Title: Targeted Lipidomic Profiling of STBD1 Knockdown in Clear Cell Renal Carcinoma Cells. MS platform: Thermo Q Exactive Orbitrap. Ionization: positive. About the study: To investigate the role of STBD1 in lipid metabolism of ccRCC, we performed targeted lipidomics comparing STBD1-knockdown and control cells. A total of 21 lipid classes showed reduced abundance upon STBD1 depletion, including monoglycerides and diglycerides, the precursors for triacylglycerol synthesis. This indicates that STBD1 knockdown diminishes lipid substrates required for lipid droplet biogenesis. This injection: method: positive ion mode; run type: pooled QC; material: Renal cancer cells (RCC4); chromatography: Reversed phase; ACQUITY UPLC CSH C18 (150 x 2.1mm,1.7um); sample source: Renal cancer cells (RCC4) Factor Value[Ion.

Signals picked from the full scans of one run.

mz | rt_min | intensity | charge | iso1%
732.485 | 8.41 | 4.8e5 | 1 | 45
884.617 | 8.41 | 4.8e5 | 1 | 76
814.573 | 8.41 | 3.0e5 | 1 | 62
731.551 | 8.41 | 2.7e5 | - | -
630.553 | 8.41 | 1.9e5 | - | -
438.379 | 8.41 | 1.4e5 | - | -
586.438 | 8.44 | 6.7e5 | - | -
812.550 | 8.44 | 5.6e5 | - | -
771.514 | 8.44 | 5.1e5 | 1 | 44
1540.131 | 8.44 | 3.8e5 | 1 | 71
707.853 | 8.44 | 2.8e5 | - | -
1477.044 | 8.44 | 2.8e5 | - | -
766.475 | 8.44 | 2.3e5 | - | -
581.493 | 8.44 | 2.2e5 | - | -
757.513 | 8.44 | 2.0e5 | - | -
708.806 | 8.44 | 1.9e5 | - | -
910.632 | 8.44 | 1.5e5 | - | -
295.226 | 8.44 | 9.5e4 | - | -
796.585 | 8.46 | 4.8e5 | - | -
898.553 | 8.46 | 1.9e5 | - | -
846.541 | 8.46 | 1.7e5 | - | -
339.345 | 8.46 | 1.2e5 | - | -
558.486 | 8.49 | 7.8e5 | 1 | 33
664.491 | 8.49 | 2.2e5 | - | -
838.793 | 8.49 | 1.5e5 | - | -
689.326 | 8.49 | 1.3e5 | - | -
241.216 | 8.49 | 7.8e4 | - | -
738.527 | 8.51 | 7.8e5 | 1 | 43
1530.136 | 8.51 | 5.4e5 | 1 | 85
742.573 | 8.51 | 5.4e5 | 1 | 48
758.514 | 8.51 | 3.0e5 | - | -
744.610 | 8.51 | 2.4e5 | - | -
785.995 | 8.51 | 1.7e5 | - | -
391.284 | 8.51 | 1.2e5 | - | -
886.622 | 8.54 | 7.1e5 | 1 | 55
1490.117 | 8.54 | 6.4e5 | 1 | 75
758.498 | 8.54 | 3.4e5 | 1 | 47
492.551 | 8.54 | 3.1e5 | - | -
1566.146 | 8.54 | 2.1e5 | 1 | 95
526.431 | 8.54 | 1.2e5 | - | -
714.542 | 8.54 | 1.2e5 | - | -
743.543 | 8.56 | 3.8e5 | - | -
556.530 | 8.56 | 3.7e5 | 1 | 42
795.559 | 8.56 | 2.2e5 | - | -
730.539 | 8.56 | 1.2e5 | - | -
223.169 | 8.56 | 7.9e4 | - | -
1538.115 | 8.58 | 3.6e5 | 1 | 88
1516.130 | 8.58 | 3.3e5 | 1 | 140
1512.101 | 8.58 | 2.1e5 | 1 | 92
754.566 | 8.58 | 9.0e4 | - | -
424.363 | 8.58 | 7.4e4 | - | -
237.184 | 8.58 | 7.0e4 | - | -
848.539 | 8.61 | 8.0e5 | 1 | 48
860.616 | 8.61 | 7.1e5 | - | -
757.564 | 8.61 | 2.3e5 | - | -
781.053 | 8.61 | 2.0e5 | - | -
736.585 | 8.61 | 1.8e5 | - | -
838.511 | 8.61 | 1.7e5 | - | -
862.622 | 8.61 | 1.7e5 | - | -
712.489 | 8.61 | 1.3e5 | - | -
840.510 | 8.61 | 1.2e5 | - | -
916.526 | 8.61 | 1.1e5 | - | -
549.488 | 8.61 | 1.0e5 | - | -
824.580 | 8.61 | 8.5e4 | - | -
796.526 | 8.64 | 6.7e5 | 1 | 50
810.528 | 8.64 | 2.1e5 | 1 | 66
746.510 | 8.64 | 1.6e5 | - | -
698.512 | 8.64 | 1.3e5 | - | -
439.213 | 8.64 | 8.0e4 | - | -
314.277 | 8.64 | 6.0e4 | - | -
246.242 | 8.64 | 5.1e4 | - | -
311.221 | 8.64 | 5.0e4 | - | -
889.580 | 8.66 | 8.5e5 | 1 | 50
906.606 | 8.66 | 8.0e5 | 1 | 62
911.562 | 8.66 | 6.3e5 | 1 | 40
816.589 | 8.66 | 5.0e5 | 1 | 61
591.535 | 8.66 | 3.1e5 | 1 | 40
933.544 | 8.66 | 1.9e5 | - | -
282.279 | 8.66 | 9.9e4 | - | -
562.517 | 8.66 | 9.0e4 | - | -
286.237 | 8.66 | 7.9e4 | - | -
468.389 | 8.66 | 6.8e4 | - | -
313.237 | 8.66 | 5.0e4 | - | -
1078.653 | 8.69 | 2.0e5 | 1 | 75
842.569 | 8.69 | 1.8e5 | - | -
898.624 | 8.69 | 1.5e5 | - | -
784.489 | 8.69 | 1.3e5 | - | -
1590.139 | 8.69 | 1.2e5 | 1 | 104
760.488 | 8.69 | 9.4e4 | - | -
733.826 | 8.69 | 8.9e4 | - | -
416.214 | 8.69 | 8.4e4 | - | -
267.195 | 8.69 | 8.4e4 | - | -
302.305 | 8.69 | 6.4e4 | - | -
874.554 | 8.72 | 6.7e5 | 1 | 49
822.541 | 8.72 | 6.5e5 | 1 | 42
739.572 | 8.72 | 4.5e5 | - | -
341.305 | 8.72 | 4.4e5 | 1 | 27
339.289 | 8.72 | 4.1e5 | 1 | 22
842.627 | 8.72 | 3.2e5 | - | -
794.061 | 8.72 | 3.1e5 | - | -
865.530 | 8.72 | 2.4e5 | 1 | 54
864.526 | 8.72 | 2.3e5 | - | -
846.601 | 8.72 | 2.0e5 | - | -
751.546 | 8.72 | 1.9e5 | 1 | 36
1565.133 | 8.72 | 1.9e5 | - | -
891.544 | 8.72 | 1.9e5 | - | -
1543.152 | 8.72 | 1.7e5 | 1 | 61
538.592 | 8.72 | 1.0e5 | - | -
618.553 | 8.72 | 9.9e4 | - | -
482.405 | 8.72 | 9.5e4 | - | -
229.143 | 8.72 | 5.4e4 | - | -
738.505 | 8.74 | 4.4e5 | - | -
512.504 | 8.74 | 3.9e5 | - | -
807.068 | 8.74 | 2.1e5 | - | -
777.564 | 8.74 | 1.3e5 | - | -
868.588 | 8.74 | 7.3e4 | - | -
614.484 | 8.74 | 7.2e4 | - | -
271.226 | 8.74 | 5.0e4 | - | -
788.515 | 8.77 | 5.1e5 | 1 | 56
712.525 | 8.77 | 4.6e5 | 1 | 55
625.519 | 8.77 | 2.1e5 | - | -
818.567 | 8.77 | 1.5e5 | - | -
269.247 | 8.77 | 4.9e4 | - | -
1568.161 | 8.80 | 1.2e5 | - | -
352.108 | 8.80 | 9.3e4 | - | -
1559.177 | 8.82 | 5.0e5 | - | -
1542.140 | 8.82 | 2.1e5 | - | -
776.098 | 8.84 | 6.2e5 | - | -
1469.137 | 8.84 | 3.2e5 | - | -
575.503 | 8.84 | 2.1e5 | - | -
1485.158 | 8.84 | 2.0e5 | - | -
1545.185 | 8.84 | 1.9e5 | - | -
1511.174 | 8.87 | 5.6e5 | 1 | 85
1523.116 | 8.87 | 4.4e5 | 1 | 141
886.632 | 8.87 | 3.8e5 | - | -
1445.164 | 8.87 | 3.1e5 | - | -
1521.156 | 8.87 | 2.1e5 | - | -
1199.771 | 8.89 | 8.6e5 | 1 | 99
632.668 | 8.89 | 7.0e5 | - | -
569.504 | 8.89 | 5.7e5 | - | -
618.652 | 8.89 | 4.8e5 | - | -
575.585 | 8.89 | 4.5e5 | - | -
861.619 | 8.89 | 4.2e5 | 1 | 44
1563.207 | 8.89 | 3.0e5 | - | -
1546.096 | 8.89 | 2.1e5 | - | -
367.320 | 8.89 | 1.6e5 | - | -
780.589 | 8.92 | 3.2e5 | - | -
506.493 | 8.95 | 6.6e5 | - | -
764.520 | 8.95 | 3.1e5 | - | -
546.485 | 8.95 | 1.9e5 | - | -
1477.177 | 8.97 | 8.5e5 | 1 | 84
796.526 | 8.97 | 3.6e5 | - | -
932.621 | 8.97 | 1.9e5 | - | -
796.582 | 8.99 | 7.1e5 | 1 | 45
655.566 | 8.99 | 5.6e5 | 1 | 57
889.580 | 8.99 | 4.7e5 | - | -
906.607 | 8.99 | 4.0e5 | 1 | 43
1526.193 | 8.99 | 2.6e5 | - | -
601.519 | 8.99 | 2.1e5 | - | -
526.431 | 8.99 | 1.3e5 | - | -
818.568 | 8.99 | 1.2e5 | - | -
804.554 | 8.99 | 9.5e4 | - | -
736.528 | 9.02 | 3.2e5 | 1 | 58
911.564 | 9.02 | 3.1e5 | 1 | 31
1074.690 | 9.02 | 2.3e5 | - | -
785.081 | 9.02 | 1.5e5 | - | -
735.332 | 9.02 | 1.0e5 | - | -
835.555 | 9.02 | 9.6e4 | - | -
848.558 | 9.02 | 9.2e4 | - | -
822.600 | 9.04 | 5.1e5 | 1 | 62
844.586 | 9.04 | 4.7e5 | 1 | 33
738.540 | 9.04 | 2.6e5 | - | -
836.542 | 9.04 | 1.6e5 | - | -
781.645 | 9.04 | 1.4e5 | - | -
833.553 | 9.04 | 1.3e5 | - | -
704.579 | 9.04 | 9.6e4 | - | -
874.555 | 9.04 | 8.7e4 | - | -
538.519 | 9.04 | 4.7e4 | - | -
579.535 | 9.07 | 6.1e5 | 1 | 33
788.519 | 9.07 | 5.3e5 | 1 | 73
625.519 | 9.07 | 2.4e5 | - | -
810.503 | 9.07 | 1.6e5 | - | -
810.539 | 9.07 | 1.5e5 | 1 | 64
1541.126 | 9.07 | 1.3e5 | - | -
1563.110 | 9.07 | 1.2e5 | 1 | 136
900.569 | 9.07 | 1.1e5 | - | -
1519.139 | 9.07 | 9.6e4 | - | -
614.484 | 9.07 | 7.8e4 | - | -
537.524 | 9.07 | 5.9e4 | - | -
862.553 | 9.10 | 2.6e5 | - | -
681.582 | 9.10 | 2.3e5 | - | -
617.551 | 9.10 | 1.4e5 | - | -
696.577 | 9.10 | 1.4e5 | - | -
839.564 | 9.10 | 1.3e5 | - | -
860.573 | 9.10 | 1.3e5 | - | -
406.329 | 9.10 | 1.1e5 | - | -
822.541 | 9.10 | 1.1e5 | - | -
784.525 | 9.10 | 9.6e4 | - | -
648.496 | 9.10 | 9.5e4 | 1 | 46
223.169 | 9.10 | 5.6e4 | - | -
